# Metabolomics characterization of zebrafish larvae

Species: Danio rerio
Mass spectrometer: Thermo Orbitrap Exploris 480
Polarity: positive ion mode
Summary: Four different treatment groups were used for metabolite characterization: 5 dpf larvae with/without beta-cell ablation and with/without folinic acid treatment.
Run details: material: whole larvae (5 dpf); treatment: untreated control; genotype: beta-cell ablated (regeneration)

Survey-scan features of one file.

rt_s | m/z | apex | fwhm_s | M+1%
437 | 284.080 | 2.0e5 | 5 | -
437 | 297.108 | 1.8e5 | 4 | -
437 | 272.160 | 1.7e5 | 6 | -
437 | 378.178 | 1.5e5 | 4 | -
437 | 260.087 | 1.5e5 | 3 | -
437 | 361.171 | 1.5e5 | 7 | -
437 | 542.312 | 1.3e5 | 3 | -
437 | 325.043 | 1.3e5 | 3 | -
437 | 471.149 | 1.2e5 | 3 | -
437 | 146.027 | 1.1e5 | 4 | -
437 | 346.111 | 1.1e5 | 5 | -
437 | 226.164 | 9.3e4 | 3 | -
437 | 548.256 | 7.7e4 | 3 | -
437 | 299.100 | 7.5e5 | 4 | -
437 | 84.044 | 6.6e5 | 2 | -
437 | 227.167 | 4.5e5 | 5 | -
437 | 176.092 | 2.8e5 | 4 | -
437 | 335.064 | 2.5e5 | 3 | -
437 | 248.113 | 2.2e5 | 5 | -
437 | 414.235 | 2.1e5 | 5 | -
437 | 303.159 | 2.0e5 | 3 | -
437 | 349.055 | 1.7e5 | 4 | -
437 | 213.054 | 1.3e5 | 3 | -
437 | 223.054 | 1.1e5 | 9 | -
437 | 191.103 | 1.1e5 | 3 | -
437 | 761.157 | 8.3e4 | 3 | -
438 | 246.145 | 6.1e5 | 4 | 9
438 | 186.059 | 5.6e5 | 5 | -
438 | 363.076 | 4.9e5 | 5 | -
438 | 326.207 | 4.1e5 | 13 | 32
438 | 689.299 | 3.2e5 | 5 | -
438 | 269.161 | 2.6e5 | 5 | -
438 | 327.106 | 2.2e5 | 4 | -
438 | 641.224 | 2.0e5 | 3 | -
438 | 427.061 | 1.9e5 | 5 | -
438 | 268.104 | 1.9e5 | 14 | -
438 | 269.117 | 1.8e5 | 3 | -
438 | 547.104 | 1.7e5 | 3 | -
438 | 398.203 | 1.4e5 | 3 | -
438 | 146.051 | 1.1e5 | 5 | -
438 | 164.074 | 9.7e4 | 3 | -
438 | 362.073 | 8.4e4 | 3 | -
438 | 417.162 | 7.6e4 | 3 | -
439 | 343.098 | 5.9e5 | 4 | -
439 | 243.080 | 4.1e5 | 5 | -
439 | 212.114 | 3.8e5 | 5 | -
439 | 318.105 | 3.7e5 | 5 | -
439 | 174.124 | 2.8e5 | 5 | -
439 | 322.107 | 2.7e5 | 5 | -
439 | 432.209 | 2.3e5 | 3 | -
439 | 303.092 | 2.0e5 | 4 | -
439 | 359.072 | 1.8e5 | 4 | -
439 | 168.036 | 1.6e5 | 4 | -
439 | 427.192 | 1.6e5 | 3 | -
439 | 326.108 | 1.5e5 | 5 | -
439 | 80.280 | 1.4e5 | 5 | -
439 | 179.048 | 1.3e5 | 3 | -
439 | 309.129 | 1.3e5 | 5 | -
439 | 489.135 | 1.2e5 | 3 | -
439 | 79.024 | 1.2e5 | 4 | -
439 | 156.078 | 7.7e5 | 6 | -
439 | 675.283 | 6.7e5 | 7 | 35
439 | 531.149 | 6.5e5 | 4 | -
439 | 519.127 | 6.1e5 | 4 | -
439 | 743.187 | 5.8e5 | 4 | -
439 | 149.058 | 5.3e5 | 6 | -
439 | 245.161 | 3.2e5 | 5 | -
439 | 177.087 | 2.5e5 | 3 | -
439 | 576.146 | 2.1e5 | 3 | -
439 | 530.146 | 1.6e5 | 3 | -
439 | 458.164 | 1.5e5 | 3 | -
439 | 149.050 | 7.8e4 | 3 | -
440 | 175.071 | 6.9e5 | 7 | -
440 | 194.033 | 5.0e5 | 7 | -
440 | 216.014 | 4.3e5 | 5 | -
440 | 475.144 | 3.4e5 | 5 | -
440 | 445.061 | 3.3e5 | 5 | -
440 | 88.051 | 1.7e5 | 5 | -
441 | 154.081 | 6.7e5 | 5 | -
441 | 154.082 | 6.3e5 | 6 | -
441 | 135.060 | 6.2e5 | 6 | -
441 | 195.017 | 5.5e5 | 7 | -
441 | 154.085 | 2.4e5 | 7 | -
441 | 123.980 | 1.8e5 | 5 | -
441 | 148.070 | 1.5e5 | 5 | -
441 | 155.079 | 9.1e4 | 4 | -
442 | 639.073 | 6.0e5 | 6 | 27
442 | 234.025 | 6.0e5 | 7 | -
442 | 249.999 | 3.7e5 | 7 | -
442 | 469.130 | 2.5e5 | 7 | -
442 | 624.258 | 2.2e5 | 5 | -
442 | 845.151 | 2.1e5 | 3 | -
442 | 778.098 | 1.8e5 | 4 | -
442 | 262.129 | 1.7e5 | 5 | -
442 | 122.996 | 1.7e5 | 5 | -
442 | 106.062 | 1.7e5 | 5 | -
442 | 231.988 | 1.4e5 | 7 | -
442 | 630.807 | 1.4e5 | 3 | -
442 | 584.089 | 4.0e5 | 7 | -
442 | 725.219 | 3.8e5 | 4 | -
442 | 533.113 | 2.5e5 | 4 | -
442 | 162.112 | 2.0e5 | 6 | -
442 | 405.068 | 1.3e5 | 4 | -
442 | 103.058 | 8.4e4 | 6 | -
443 | 513.179 | 7.7e5 | 4 | -
443 | 625.220 | 2.9e5 | 3 | -
443 | 276.071 | 1.6e5 | 5 | -
443 | 537.167 | 1.6e5 | 6 | -
443 | 258.061 | 1.4e5 | 4 | -
443 | 246.054 | 1.3e5 | 3 | -
444 | 342.105 | 7.8e5 | 5 | -
444 | 182.109 | 7.4e5 | 4 | -
444 | 135.088 | 6.7e5 | 5 | -
444 | 705.260 | 6.4e5 | 3 | -
444 | 605.286 | 6.2e5 | 3 | -
444 | 731.179 | 5.2e5 | 3 | -
444 | 105.035 | 5.1e5 | 5 | -
444 | 300.136 | 3.9e5 | 5 | -
444 | 105.037 | 3.8e5 | 5 | -
444 | 818.328 | 3.7e5 | 3 | -
444 | 285.136 | 3.3e5 | 3 | -
444 | 325.129 | 3.2e5 | 4 | -
444 | 135.085 | 3.1e5 | 6 | -
444 | 198.097 | 2.5e5 | 7 | -
444 | 601.134 | 2.2e5 | 8 | -
444 | 704.256 | 2.1e5 | 3 | -
444 | 531.203 | 2.0e5 | 3 | -
444 | 267.125 | 1.9e5 | 4 | -
444 | 455.225 | 1.8e5 | 6 | -
444 | 512.176 | 1.8e5 | 3 | -
444 | 194.045 | 1.7e5 | 4 | -
444 | 75.787 | 1.5e5 | 4 | -
444 | 332.184 | 1.0e5 | 4 | -
444 | 416.034 | 6.7e5 | 9 | -
444 | 417.161 | 2.7e5 | 4 | -
444 | 76.037 | 2.4e5 | 6 | -
444 | 369.100 | 2.4e5 | 4 | -
444 | 376.172 | 2.1e5 | 4 | -
444 | 804.326 | 2.1e5 | 3 | -
444 | 373.171 | 2.1e5 | 5 | -
444 | 227.103 | 2.1e5 | 4 | -
444 | 564.215 | 2.0e5 | 3 | -
444 | 861.347 | 2.0e5 | 3 | -
444 | 360.140 | 1.9e5 | 3 | -
444 | 562.200 | 1.9e5 | 3 | -
444 | 491.198 | 1.9e5 | 3 | -
444 | 238.038 | 1.7e5 | 5 | -
444 | 341.103 | 1.6e5 | 5 | -
444 | 84.081 | 1.4e5 | 28 | -
444 | 239.117 | 1.1e5 | 5 | -
445 | 244.137 | 4.8e5 | 5 | -
445 | 88.039 | 4.7e5 | 3 | -
445 | 324.059 | 4.6e5 | 4 | -
445 | 406.160 | 4.3e5 | 6 | -
445 | 353.106 | 3.0e5 | 4 | -
445 | 144.982 | 3.0e5 | 9 | -
445 | 277.103 | 2.0e5 | 3 | -
445 | 442.053 | 1.8e5 | 7 | -
445 | 363.199 | 1.8e5 | 4 | -
445 | 474.103 | 1.6e5 | 3 | -
445 | 415.030 | 1.5e5 | 9 | -
445 | 377.177 | 1.4e5 | 4 | -
445 | 116.034 | 1.4e5 | 5 | -
445 | 201.087 | 1.3e5 | 4 | -
445 | 206.104 | 1.2e5 | 6 | -
445 | 174.112 | 1.2e5 | 5 | -
446 | 249.108 | 7.4e5 | 4 | -
446 | 139.055 | 7.1e5 | 5 | -
446 | 433.060 | 5.5e5 | 5 | -
446 | 744.083 | 4.9e5 | 3 | -
446 | 144.066 | 4.6e5 | 4 | -
446 | 771.129 | 4.1e5 | 4 | -
446 | 191.093 | 3.7e5 | 4 | -
446 | 422.037 | 3.7e5 | 5 | -
446 | 335.077 | 3.1e5 | 3 | -
446 | 350.120 | 3.1e5 | 3 | -
446 | 228.115 | 2.6e5 | 5 | -
446 | 249.072 | 2.4e5 | 3 | -
446 | 245.077 | 2.4e5 | 3 | -
446 | 109.028 | 2.3e5 | 4 | -
446 | 346.160 | 2.1e5 | 5 | -
446 | 360.207 | 2.1e5 | 7 | -
446 | 320.145 | 2.0e5 | 11 | -
446 | 486.126 | 2.0e5 | 3 | -
446 | 153.085 | 2.0e5 | 3 | -
446 | 480.109 | 1.9e5 | 3 | -
446 | 755.337 | 1.7e5 | 3 | -
446 | 603.372 | 1.6e5 | 3 | -
446 | 306.076 | 1.6e5 | 3 | -
446 | 472.072 | 1.5e5 | 3 | -
446 | 598.068 | 1.4e5 | 3 | -
446 | 522.073 | 1.3e5 | 3 | -
446 | 352.103 | 1.2e5 | 3 | -
446 | 248.124 | 1.2e5 | 3 | -
446 | 288.140 | 1.2e5 | 3 | -
446 | 217.082 | 1.0e5 | 4 | -
446 | 115.049 | 9.7e4 | 3 | -
446 | 690.160 | 7.7e5 | 4 | -
446 | 255.134 | 7.1e5 | 4 | -
446 | 416.047 | 5.9e5 | 4 | -
446 | 384.129 | 5.7e5 | 7 | 26
446 | 289.157 | 5.4e5 | 4 | -
446 | 248.088 | 5.0e5 | 5 | -
446 | 219.005 | 4.2e5 | 4 | -
446 | 184.044 | 4.1e5 | 4 | -
446 | 247.094 | 4.1e5 | 13 | -
446 | 379.084 | 4.0e5 | 4 | -
446 | 398.204 | 3.8e5 | 3 | -
446 | 268.069 | 3.3e5 | 4 | -
446 | 237.016 | 3.1e5 | 3 | -
446 | 811.146 | 2.7e5 | 3 | -
446 | 495.024 | 2.4e5 | 4 | -
446 | 247.057 | 2.4e5 | 3 | -
446 | 123.055 | 2.4e5 | 7 | -
446 | 689.157 | 2.3e5 | 3 | -
446 | 336.127 | 2.2e5 | 3 | -
446 | 171.096 | 2.1e5 | 3 | -
446 | 720.316 | 2.1e5 | 3 | -
446 | 364.065 | 2.1e5 | 3 | -
446 | 258.153 | 2.0e5 | 4 | -
446 | 76.908 | 1.8e5 | 3 | -
446 | 286.100 | 1.7e5 | 3 | -
446 | 545.148 | 1.7e5 | 3 | -
446 | 306.129 | 1.5e5 | 5 | -
446 | 338.076 | 1.5e5 | 3 | -
446 | 348.082 | 1.5e5 | 3 | -
446 | 606.085 | 1.5e5 | 3 | -
446 | 377.130 | 1.4e5 | 3 | -
446 | 318.096 | 1.4e5 | 3 | -
446 | 770.127 | 1.3e5 | 3 | -
446 | 373.912 | 1.2e5 | 3 | -
446 | 344.146 | 1.1e5 | 3 | -
446 | 322.124 | 1.0e5 | 5 | -
446 | 394.074 | 9.1e4 | 3 | -
446 | 75.075 | 7.7e4 | 3 | -
447 | 320.157 | 6.6e5 | 4 | -
447 | 414.885 | 5.9e5 | 4 | -
447 | 275.160 | 4.9e5 | 5 | -
447 | 444.032 | 4.9e5 | 5 | -
447 | 357.934 | 4.8e5 | 5 | -
447 | 249.047 | 4.5e5 | 6 | -
447 | 131.069 | 3.8e5 | 5 | -
447 | 231.098 | 3.6e5 | 5 | -
447 | 273.037 | 3.1e5 | 5 | -
447 | 279.065 | 3.0e5 | 4 | -
447 | 143.081 | 3.0e5 | 5 | -
447 | 186.016 | 2.9e5 | 5 | -
447 | 512.051 | 2.6e5 | 5 | -
447 | 425.177 | 2.2e5 | 5 | -
447 | 146.064 | 2.1e5 | 9 | -
447 | 275.935 | 2.1e5 | 5 | -
447 | 507.027 | 2.0e5 | 5 | -
447 | 694.171 | 2.0e5 | 3 | -
447 | 329.013 | 1.9e5 | 3 | -
447 | 274.125 | 1.7e5 | 5 | -
447 | 146.980 | 1.6e5 | 11 | -
447 | 203.103 | 1.5e5 | 7 | -
447 | 277.968 | 1.5e5 | 5 | -
447 | 194.102 | 1.5e5 | 5 | -
447 | 430.862 | 1.2e5 | 3 | -
447 | 459.050 | 1.2e5 | 5 | -
447 | 516.095 | 1.2e5 | 5 | -
447 | 124.039 | 1.2e5 | 5 | -
447 | 283.019 | 1.2e5 | 5 | -
447 | 347.024 | 1.1e5 | 3 | -
447 | 179.064 | 1.0e5 | 106 | -
447 | 224.128 | 9.8e4 | 5 | -
447 | 490.193 | 7.8e4 | 3 | -
448 | 725.926 | 6.4e5 | 4 | 23
448 | 262.103 | 5.3e5 | 5 | -
448 | 222.001 | 4.4e5 | 5 | 15
448 | 161.038 | 4.2e5 | 5 | -
448 | 300.984 | 3.7e5 | 5 | -
448 | 489.115 | 2.0e5 | 4 | -
448 | 259.957 | 1.9e5 | 5 | -
448 | 241.118 | 1.7e5 | 4 | -
448 | 346.587 | 1.6e5 | 3 | -
448 | 605.980 | 1.5e5 | 3 | -
448 | 370.057 | 1.5e5 | 3 | -
448 | 217.118 | 1.4e5 | 16 | -
448 | 642.968 | 1.4e5 | 5 | -
448 | 247.118 | 1.4e5 | 3 | -
448 | 719.040 | 1.3e5 | 4 | -
448 | 332.562 | 1.2e5 | 3 | -
448 | 129.066 | 1.1e5 | 4 | -
448 | 244.093 | 8.3e4 | 5 | -
448 | 163.071 | 8.0e4 | 3 | -
448 | 160.060 | 7.8e4 | 3 | -
448 | 278.064 | 7.7e5 | 5 | -
448 | 221.037 | 4.9e5 | 5 | -
448 | 231.036 | 4.9e5 | 5 | -
448 | 316.150 | 4.6e5 | 4 | -
448 | 287.064 | 4.6e5 | 5 | -
448 | 284.084 | 4.1e5 | 4 | -
448 | 193.082 | 3.8e5 | 4 | -
448 | 189.123 | 3.8e5 | 4 | -
448 | 194.118 | 3.2e5 | 16 | -
448 | 98.984 | 3.0e5 | 6 | -
448 | 126.022 | 2.5e5 | 4 | -
448 | 112.023 | 2.2e5 | 5 | -
448 | 213.025 | 2.0e5 | 4 | -
448 | 617.023 | 1.6e5 | 3 | -
448 | 285.119 | 1.6e5 | 7 | -
448 | 240.012 | 1.6e5 | 5 | -
448 | 768.033 | 1.6e5 | 4 | -
448 | 378.151 | 1.5e5 | 6 | -
448 | 221.017 | 1.4e5 | 6 | -
448 | 133.059 | 1.3e5 | 3 | -
448 | 106.086 | 1.3e5 | 5 | -
448 | 92.016 | 1.3e5 | 3 | -
448 | 234.108 | 9.9e4 | 3 | -
449 | 218.059 | 7.1e5 | 4 | -
449 | 203.007 | 5.4e5 | 5 | -
449 | 158.129 | 4.4e5 | 10 | -
449 | 164.093 | 4.1e5 | 5 | -
449 | 252.144 | 3.5e5 | 5 | -
449 | 267.057 | 3.4e5 | 5 | -
449 | 246.108 | 3.3e5 | 3 | -
449 | 207.005 | 3.0e5 | 5 | -
449 | 127.039 | 2.9e5 | 3 | -
449 | 201.033 | 2.0e5 | 3 | -
449 | 692.285 | 1.9e5 | 5 | -
449 | 589.010 | 1.9e5 | 5 | -
449 | 332.193 | 1.8e5 | 3 | -
449 | 82.537 | 1.7e5 | 12 | -
449 | 258.120 | 1.7e5 | 3 | -
449 | 221.077 | 1.7e5 | 5 | -
449 | 263.028 | 1.5e5 | 5 | -
449 | 314.171 | 1.5e5 | 5 | -
449 | 525.028 | 1.5e5 | 5 | -
449 | 255.145 | 1.4e5 | 5 | -
449 | 586.018 | 1.3e5 | 4 | -
449 | 360.081 | 1.3e5 | 5 | -
449 | 152.049 | 1.2e5 | 4 | -
449 | 160.097 | 1.2e5 | 5 | -
449 | 447.112 | 1.1e5 | 4 | -
449 | 270.120 | 9.6e4 | 3 | -
449 | 356.145 | 9.3e4 | 3 | -
449 | 158.118 | 9.3e4 | 3 | -
449 | 643.927 | 9.2e4 | 3 | -
449 | 100.076 | 9.2e4 | 5 | -
449 | 119.090 | 9.2e4 | 7 | -
449 | 294.181 | 8.0e4 | 4 | -
449 | 521.016 | 7.8e4 | 5 | -
450 | 246.091 | 7.5e5 | 11 | -
450 | 307.083 | 4.6e5 | 3 | 25
450 | 183.061 | 4.1e5 | 13 | -
450 | 522.019 | 4.0e5 | 5 | -
450 | 447.068 | 3.6e5 | 4 | -
450 | 320.108 | 3.3e5 | 3 | -
450 | 158.012 | 3.0e5 | 13 | -
450 | 132.069 | 2.2e5 | 6 | -
450 | 190.119 | 1.9e5 | 5 | -
450 | 544.990 | 1.9e5 | 5 | -
450 | 350.085 | 1.6e5 | 4 | -
450 | 257.054 | 1.4e5 | 5 | -
450 | 319.606 | 1.4e5 | 3 | -
450 | 636.199 | 1.4e5 | 4 | -
450 | 564.922 | 1.3e5 | 4 | -
450 | 199.039 | 1.2e5 | 14 | -
450 | 586.976 | 1.2e5 | 5 | -
450 | 653.225 | 1.1e5 | 4 | -
450 | 563.923 | 1.1e5 | 5 | -
450 | 545.957 | 1.0e5 | 8 | -
450 | 546.998 | 8.9e4 | 4 | -
450 | 356.105 | 8.2e4 | 3 | -
450 | 579.183 | 7.6e4 | 3 | -
450 | 637.203 | 6.4e5 | 4 | -
450 | 142.035 | 4.8e5 | 10 | 11
450 | 271.104 | 4.6e5 | 6 | 17
450 | 214.099 | 4.2e5 | 7 | -
450 | 625.181 | 3.7e5 | 5 | -
450 | 71.024 | 1.6e5 | 4 | -
450 | 354.092 | 1.3e5 | 5 | -
450 | 334.150 | 1.2e5 | 3 | -
450 | 597.051 | 1.2e5 | 5 | -
450 | 601.058 | 1.1e5 | 5 | -
450 | 251.028 | 1.1e5 | 6 | -
450 | 360.112 | 9.1e4 | 3 | -
450 | 695.129 | 8.5e4 | 3 | -
451 | 86.063 | 1.1e5 | 10 | -
451 | 255.035 | 9.2e4 | 5 | -
451 | 635.136 | 8.4e4 | 4 | -
452 | 93.059 | 4.5e5 | 7 | -
452 | 196.004 | 1.1e5 | 7 | -
452 | 93.065 | 1.0e5 | 5 | -
452 | 98.975 | 7.7e4 | 9 | -
452 | 191.066 | 3.0e5 | 4 | -
452 | 639.073 | 2.7e5 | 5 | 17
452 | 249.156 | 2.7e5 | 7 | -
452 | 574.024 | 2.0e5 | 4 | -
452 | 199.999 | 2.0e5 | 13 | -
452 | 887.226 | 1.9e5 | 3 | -
452 | 349.135 | 1.7e5 | 5 | -
452 | 887.682 | 1.2e5 | 4 | -
452 | 494.997 | 1.1e5 | 5 | -
452 | 264.143 | 1.1e5 | 3 | -
452 | 319.125 | 1.1e5 | 6 | -
452 | 168.109 | 1.0e5 | 5 | -
452 | 233.132 | 9.4e4 | 5 | -
